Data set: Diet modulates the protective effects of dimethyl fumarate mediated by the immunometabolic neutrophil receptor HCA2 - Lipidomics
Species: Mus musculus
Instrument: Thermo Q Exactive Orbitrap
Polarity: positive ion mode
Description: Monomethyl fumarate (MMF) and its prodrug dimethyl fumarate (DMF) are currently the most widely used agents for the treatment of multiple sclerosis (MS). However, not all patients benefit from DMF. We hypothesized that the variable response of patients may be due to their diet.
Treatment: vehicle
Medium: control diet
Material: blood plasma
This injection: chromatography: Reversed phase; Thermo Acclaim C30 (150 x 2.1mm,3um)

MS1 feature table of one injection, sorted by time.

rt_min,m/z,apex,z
16.77,895.640,7.6e5,1
16.77,1177.619,7.0e5,1
16.77,1024.772,6.3e5,1
16.77,1631.396,6.1e5,-
16.77,1246.031,5.8e5,-
16.77,778.607,5.7e5,-
16.77,987.673,5.6e5,1
16.77,1055.660,4.9e5,1
16.77,1123.650,4.4e5,1
16.77,963.626,4.0e5,1
16.77,1191.635,4.0e5,1
16.77,990.646,3.9e5,1
16.77,906.171,3.9e5,-
16.77,866.657,3.5e5,1
16.77,1031.613,3.4e5,-
16.77,1089.739,3.2e5,-
16.77,1735.422,3.2e5,-
16.77,1036.215,3.2e5,-
16.77,1102.507,3.2e5,-
16.77,1080.242,3.1e5,2
16.77,1099.603,3.0e5,1
16.77,1112.255,3.0e5,-
16.77,1058.478,2.5e5,-
16.77,1058.632,2.5e5,-
16.77,974.156,2.5e5,-
16.77,1045.709,2.4e5,-
16.82,1079.990,3.9e5,2
16.82,1245.605,3.4e5,1
16.82,597.488,2.7e5,1
16.82,940.798,2.7e5,-
16.82,1091.751,2.5e5,-
16.82,1126.620,2.4e5,-
16.85,917.720,9.9e6,1
16.85,828.683,4.6e6,1
16.85,912.767,2.7e6,1
16.85,844.678,1.5e6,1
16.85,933.694,1.0e6,1
16.85,954.787,1.0e6,1
16.85,953.792,5.4e5,-
16.85,1091.247,3.8e5,-
16.85,999.760,3.8e5,-
16.88,1649.373,6.4e5,1
16.88,1057.725,3.1e5,2
16.91,794.687,7.2e6,1
16.91,812.699,6.3e6,1
16.91,632.634,3.3e6,1
16.91,786.638,1.4e6,1
16.91,614.624,4.6e5,1
16.91,902.665,3.8e5,1
16.91,1047.221,3.3e5,2
16.91,645.620,3.1e5,-
16.91,808.621,2.6e5,-
16.91,1038.643,2.5e5,-
16.91,830.601,2.4e5,-
16.91,909.715,2.4e5,-
16.91,939.706,2.4e5,1
16.94,865.689,1.0e6,1
16.94,753.580,3.2e5,1
16.94,880.711,2.9e5,-
16.97,920.312,2.2e6,1
17.00,670.612,1.7e6,1
17.00,672.627,1.6e6,1
17.00,650.645,1.2e6,1
17.00,630.619,8.0e5,1
17.02,894.694,2.2e6,1
17.09,1000.776,5.7e5,1
17.15,891.706,2.1e6,1
17.15,646.612,1.6e6,1
17.15,624.630,1.1e6,1
17.15,886.752,5.5e5,1
17.15,852.718,4.1e5,-
17.15,606.620,2.7e5,1
17.18,684.628,8.7e5,1
17.18,644.636,3.6e5,1
17.18,1054.299,3.3e5,1
17.24,952.774,4.4e5,1
17.27,915.707,5.2e6,1
17.27,910.752,3.2e6,1
17.27,931.680,4.9e5,1
17.27,613.484,2.8e5,1
17.27,951.777,2.4e5,-
17.29,870.696,3.5e6,1
17.31,690.638,3.0e6,1
17.31,650.645,4.2e5,1
17.31,733.614,3.6e5,1
17.31,986.758,3.5e5,1
17.31,892.676,3.0e5,1
17.31,976.775,2.8e5,1
17.31,751.624,2.5e5,1
17.31,773.603,2.4e5,1
17.34,668.656,2.3e6,1
17.34,1326.261,4.0e5,1
17.37,618.619,7.9e6,1
17.37,636.629,3.9e6,1
17.37,1294.234,1.4e6,1
17.37,600.608,9.2e5,1
17.37,930.720,4.8e5,1
17.37,674.585,4.1e5,1
17.37,935.673,3.7e5,1
17.37,884.737,3.3e5,1
17.40,889.690,6.4e5,1
17.40,867.705,5.8e5,-
17.40,939.762,3.4e5,1
17.43,863.672,2.7e5,1
17.46,829.717,4.5e6,1
17.46,912.767,1.5e6,1
17.46,918.725,1.1e6,-
17.46,851.700,9.1e5,1
17.48,791.617,4.9e5,1
17.48,786.664,3.9e5,1
17.51,848.696,7.1e5,1
17.59,887.758,5.1e5,-
17.59,647.559,5.1e5,1
17.59,962.758,3.0e5,1
17.59,860.736,2.5e5,1
17.62,893.721,7.5e6,1
17.62,919.737,7.3e6,1
17.62,914.783,2.1e6,1
17.62,888.767,1.9e6,1
17.62,634.650,1.2e6,1
17.62,656.632,7.3e5,1
17.62,909.693,5.7e5,1
17.62,597.488,4.2e5,1
17.62,993.696,2.8e5,1
17.62,930.788,2.5e5,1
17.65,994.332,1.3e6,1
17.65,269.226,5.4e5,1
17.65,904.716,3.9e5,1
17.65,956.805,2.6e5,1
17.68,853.729,3.2e6,1
17.68,879.745,3.1e6,1
17.68,935.710,5.6e5,1
17.68,524.459,3.3e5,-
17.68,836.648,2.7e5,1
17.70,628.375,8.9e5,1
17.70,906.721,6.9e5,1
17.70,911.671,5.2e5,1
17.74,823.642,4.6e5,1
17.74,605.549,3.4e5,1
17.74,960.785,2.5e5,-
17.77,660.627,1.7e6,1
17.77,638.645,1.2e6,1
17.77,608.634,8.1e5,1
17.77,788.654,5.5e5,1
17.77,630.617,4.6e5,1
17.77,1129.319,4.0e5,1
17.77,1128.317,3.5e5,-
17.77,698.643,3.3e5,1
17.77,620.635,2.9e5,1
17.86,804.684,4.0e5,1
17.88,985.667,2.4e5,1
17.91,969.695,1.1e6,1
17.91,888.708,7.3e5,1
17.91,893.664,5.2e5,1
17.91,704.653,3.1e5,1
17.91,682.670,2.9e5,1
17.94,650.644,9.8e6,1
17.94,1322.264,4.9e6,1
17.94,614.623,1.9e6,1
17.94,830.698,1.6e6,1
17.94,964.741,1.5e6,1
17.94,1014.754,1.4e6,1
17.94,1019.710,1.0e6,1
17.94,688.600,6.9e5,1
17.94,709.694,3.3e5,-
17.94,264.268,2.5e5,-
17.98,868.710,3.7e5,-
17.98,740.613,2.9e5,-
18.01,922.756,1.4e6,-
18.01,880.714,1.1e6,1
18.01,958.749,7.8e5,1
18.01,963.705,6.6e5,-
18.01,735.569,6.2e5,1
18.01,843.647,3.0e5,1
18.04,895.735,3.8e6,1
18.04,870.725,9.8e5,-
18.04,887.675,4.4e5,1
18.04,954.788,3.7e5,1
18.04,941.721,2.8e5,-
18.04,817.606,2.8e5,-
18.04,928.770,2.7e5,1
18.07,917.720,4.7e6,1
18.07,891.704,4.1e6,1
18.07,912.765,3.6e6,1
18.07,813.685,2.1e6,1
18.07,699.595,6.8e5,1
18.07,843.733,5.0e5,1
18.07,793.632,4.5e5,1
18.07,832.705,3.8e5,1
18.07,613.482,3.8e5,1
18.07,657.579,3.4e5,1
18.07,787.668,2.9e5,-
18.11,886.750,2.8e6,1
18.11,846.694,1.1e6,1
18.11,837.656,9.0e5,1
18.11,721.577,6.7e5,1
18.11,933.695,4.7e5,1
18.11,907.679,3.8e5,1
18.15,711.568,1.3e6,1
18.20,872.709,1.2e6,1
18.20,1068.349,8.0e5,1
18.20,932.734,4.1e5,1
18.20,937.690,2.7e5,1
18.24,945.693,1.2e7,1
18.24,961.667,1.8e6,1
18.24,1014.788,5.4e5,1
18.24,982.761,3.4e5,1
18.24,967.736,2.6e5,1
18.26,990.753,6.6e6,1
18.26,995.709,5.2e6,1
18.26,914.723,1.8e6,1
18.26,919.678,1.3e6,1
18.26,869.662,1.1e6,1
18.26,856.713,1.0e6,1
18.26,1011.682,9.0e5,1
18.26,1202.333,5.1e5,1
18.26,1061.698,5.1e5,1
18.26,1036.768,2.7e5,1
18.26,1058.754,2.4e5,1
18.26,935.654,2.4e5,1
18.30,1040.768,3.2e6,1
18.30,1045.724,2.4e6,1
18.30,819.647,5.2e5,1
18.33,674.641,2.0e6,1
18.33,652.659,1.7e6,1
18.33,934.748,9.9e5,1
18.33,622.649,8.0e5,1
18.33,939.703,7.6e5,-
18.33,846.730,5.3e5,1
18.33,794.634,3.4e5,-
18.33,644.631,3.2e5,-
18.33,634.649,3.0e5,-
18.36,864.707,1.4e6,1
18.36,840.681,1.2e6,1
18.36,862.748,7.1e5,1
18.36,867.702,6.6e5,1
18.36,788.675,6.5e5,1
18.36,762.660,5.4e5,1
18.36,767.615,4.3e5,1
18.36,1740.311,2.9e5,1
18.36,1469.260,2.6e5,-
18.36,984.764,2.6e5,1
18.36,806.738,2.4e5,-
18.36,911.709,2.4e5,-
18.40,833.583,3.0e6,1
18.40,1612.230,2.0e6,1
18.40,855.742,1.7e6,1
18.40,869.720,1.7e6,-
18.40,854.675,1.4e6,1
18.40,853.680,8.8e5,-
18.40,829.726,7.2e5,1
18.40,713.549,6.6e5,1
18.40,777.617,6.5e5,1
18.40,864.763,5.3e5,1
18.40,645.487,4.1e5,1
18.40,671.502,3.6e5,-
18.40,763.602,3.4e5,1
18.40,603.440,3.4e5,-
18.40,535.377,3.0e5,-
18.40,659.503,2.9e5,-
18.44,945.745,2.8e5,-
18.48,1012.766,4.1e5,1
18.52,686.641,2.4e6,1
18.52,646.648,1.6e6,1
18.52,990.789,7.7e5,1
18.52,664.659,7.5e5,1
18.52,908.734,7.4e5,1
18.52,687.567,6.5e5,1
18.52,913.689,4.7e5,-
18.52,941.805,4.0e5,1
18.52,947.763,2.6e5,1
18.52,906.719,2.3e5,-
18.56,987.681,6.5e6,1
18.56,1008.774,2.5e6,1
18.56,1920.425,1.4e6,1
18.56,881.758,1.2e6,1
18.56,995.788,1.1e6,-
18.56,1870.408,8.5e5,1
18.56,647.502,6.0e5,1
18.56,928.737,4.3e5,1
18.56,1175.668,2.8e5,-
18.60,1016.768,1.1e7,1
18.60,1021.723,6.3e6,1
18.60,890.722,4.2e6,1
18.60,910.747,1.4e6,1
18.60,915.702,1.3e6,-
18.60,1037.698,9.3e5,1
18.64,895.678,2.5e6,1
18.64,1042.785,1.2e6,-
18.64,1047.739,6.9e5,1
18.64,911.651,2.9e5,1
18.68,919.736,3.7e6,1
18.68,914.779,3.2e6,1
18.68,845.661,1.9e6,1
18.68,937.666,1.6e6,1
18.68,923.762,1.3e6,1
18.68,892.789,8.1e5,1
18.68,1143.367,7.0e5,1
18.68,819.647,4.4e5,-
18.68,1820.394,2.6e5,1
18.72,840.706,2.9e6,1
18.72,897.748,2.3e6,1
18.72,990.752,1.3e6,1
18.72,995.708,9.4e5,1
18.72,814.690,7.8e5,-
18.72,1277.350,7.4e5,1
18.72,1276.351,5.7e5,-
18.72,887.650,4.9e5,1
18.72,958.762,4.7e5,1
18.72,956.803,3.2e5,1
18.72,857.755,2.7e5,-
18.72,929.789,2.5e5,-
18.74,871.735,1.3e6,1
18.74,965.722,6.6e5,-
18.74,960.712,2.3e5,-
18.78,601.517,1.3e6,1
18.78,863.671,1.3e6,1
18.78,889.689,1.2e6,-
18.78,595.470,8.2e5,-
18.78,883.677,4.1e5,1
18.78,802.690,2.5e5,-
18.81,888.763,3.9e6,1
18.81,597.486,2.9e6,1
18.81,884.731,2.3e6,1
18.81,858.716,2.1e6,1
18.81,1822.408,1.7e6,1
18.81,575.501,1.7e6,1
18.81,875.710,1.2e6,1
18.81,1846.408,8.0e5,1
18.81,1896.421,5.1e5,1
18.81,615.497,4.7e5,1
18.81,845.719,4.2e5,1
18.81,883.772,4.1e5,1
18.81,879.726,3.7e5,-
18.81,930.786,3.4e5,-
18.81,738.659,3.1e5,-
18.81,1818.448,3.0e5,-
18.81,813.684,2.7e5,-
18.86,1013.695,8.3e6,1
18.86,963.681,6.7e6,1
18.86,1922.438,4.5e6,1
18.86,1872.422,4.2e6,1
18.86,647.501,4.1e6,1
18.86,1034.788,3.4e6,1
18.86,984.773,3.1e6,1
18.86,1973.456,2.5e6,-
18.86,790.689,1.8e6,-
18.86,1033.791,1.7e6,-
18.86,636.663,1.7e6,1
18.86,983.778,1.5e6,-
18.86,862.747,1.1e6,1
18.86,1065.711,1.0e6,1
18.86,1068.796,9.3e5,1
18.86,645.485,8.5e5,1
18.86,769.629,8.4e5,1
18.86,1201.681,6.7e5,-
18.86,981.769,6.3e5,-
18.86,1867.464,5.9e5,1
18.86,1151.671,5.9e5,1
18.86,1219.654,5.9e5,1
18.86,796.648,5.3e5,-
18.86,695.501,4.4e5,-
18.86,828.705,3.7e5,-
18.86,928.737,3.6e5,-
18.86,1287.647,3.6e5,-
18.86,551.502,3.6e5,1
18.86,664.456,3.5e5,-
18.86,873.743,3.4e5,-
18.86,941.795,3.2e5,-
18.86,959.706,3.2e5,-
18.86,829.711,3.1e5,-
18.86,1032.682,2.6e5,-
18.86,1770.371,2.5e5,1
18.91,1042.781,1.7e6,1
18.91,764.674,1.1e6,1
18.91,918.807,8.8e5,1
18.91,1796.388,5.2e5,1
18.91,834.716,4.6e5,-
18.91,685.551,4.2e5,1
18.91,633.577,3.4e5,-
18.91,839.670,2.9e5,-
18.95,871.677,6.4e6,1
18.95,1018.781,4.7e6,1
18.95,1023.738,1.7e6,1
18.95,519.439,4.2e5,-
18.95,1101.654,2.7e5,-
18.95,430.913,2.4e5,-
19.00,816.705,7.2e6,1
19.00,821.661,3.7e6,1
19.00,913.665,2.4e6,1
19.00,934.755,9.3e5,-
19.00,886.698,5.4e5,-
19.00,1746.377,3.9e5,1
19.00,660.664,3.7e5,-
19.04,935.708,1.4e6,1
19.04,941.719,8.5e5,-
19.04,795.644,8.4e5,-
19.08,791.693,1.1e6,1
19.08,1772.392,9.5e5,-
19.08,1899.444,8.5e5,-
